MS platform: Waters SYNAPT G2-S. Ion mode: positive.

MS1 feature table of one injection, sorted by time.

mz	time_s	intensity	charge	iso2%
307.150	22	2.7e2	-	-
219.047	45	1.1e3	-	-
169.060	45	7.3e2	-	-
176.040	51	4.0e2	-	-
165.066	54	1.1e3	-	-
201.073	54	9.6e2	-	-
124.039	54	8.7e2	-	-
186.076	54	8.6e2	-	-
228.084	54	8.5e2	-	-
112.039	54	8.5e2	-	-
258.096	54	6.6e2	-	-
328.955	57	9.7e2	-	-
154.071	57	7.0e2	-	-
188.128	57	6.5e2	-	-
186.992	57	5.3e2	-	-
174.149	57	4.6e2	-	-
220.118	62	1.1e3	-	-
261.094	62	1.0e3	-	-
227.103	62	8.4e2	-	-
364.062	62	8.0e2	-	-
418.130	62	7.0e2	-	-
219.138	62	4.7e2	-	-
114.092	66	1.0e3	-	-
224.053	66	9.3e2	-	-
220.063	66	9.2e2	-	-
378.138	66	8.0e2	-	-
209.190	66	7.7e2	-	-
229.096	71	9.4e2	-	-
227.077	71	8.7e2	-	-
172.060	71	8.4e2	-	-
205.097	71	4.6e2	-	-
199.180	71	4.2e2	-	-
281.073	74	1.1e3	-	-
129.102	74	1.0e3	-	-
185.103	74	8.2e2	-	-
397.108	74	5.2e2	-	-
235.168	74	5.0e2	-	-
142.098	79	1.0e3	-	-
211.108	79	1.0e3	-	-
313.084	79	8.5e2	-	-
260.058	79	7.2e2	-	-
110.010	79	3.3e2	-	-
143.002	82	9.1e2	-	-
169.049	82	7.1e2	-	-
413.266	82	5.0e2	-	-
189.123	86	4.7e2	-	-
198.087	86	2.9e2	-	-
255.096	90	7.1e2	-	-
126.971	90	5.3e2	-	-
201.020	90	5.3e2	-	-
159.957	94	8.7e2	-	-
406.095	94	6.9e2	-	-
115.966	94	6.3e2	-	-
195.912	94	5.6e2	-	-
223.205	94	5.6e2	-	-
187.126	99	6.4e2	-	-
214.107	111	9.2e2	-	-
299.160	114	9.9e2	-	-
141.091	119	9.3e2	-	-
193.086	123	1.1e3	-	-
206.081	123	7.6e2	-	-
314.196	128	1.0e3	-	-
443.150	128	9.6e2	-	-
128.062	128	8.5e2	-	-
161.060	131	1.1e3	-	-
441.136	131	9.5e2	-	-
171.149	136	9.0e2	-	-
109.102	136	8.7e2	-	-
153.091	143	7.4e2	-	-
171.101	148	1.0e3	-	-
179.107	148	9.6e2	-	-
293.136	148	8.9e2	-	-
226.152	148	7.8e2	-	-
353.156	148	7.8e2	-	-
249.147	148	6.8e2	-	-
369.117	148	6.1e2	-	-
417.173	152	1.1e3	-	-
263.127	152	8.2e2	-	-
360.192	152	7.9e2	-	-
159.117	152	7.6e2	-	-
270.170	156	1.0e3	-	-
199.147	156	8.6e2	-	-
207.111	156	7.5e2	-	-
301.075	156	6.5e2	-	-
237.221	156	5.7e2	-	-
399.204	156	5.1e2	-	-
453.172	160	1.1e3	-	-
263.089	160	1.0e3	-	-
235.096	160	7.2e2	-	-
415.154	160	5.9e2	-	-
194.118	165	8.6e2	-	-
161.132	165	6.9e2	-	-
221.154	165	5.2e2	-	-
399.103	165	4.8e2	-	-
217.122	168	9.1e2	-	-
187.126	168	5.6e2	-	-
157.101	168	4.4e2	-	-
191.070	172	1.1e3	-	-
283.151	172	7.4e2	-	-
325.162	172	6.4e2	-	-
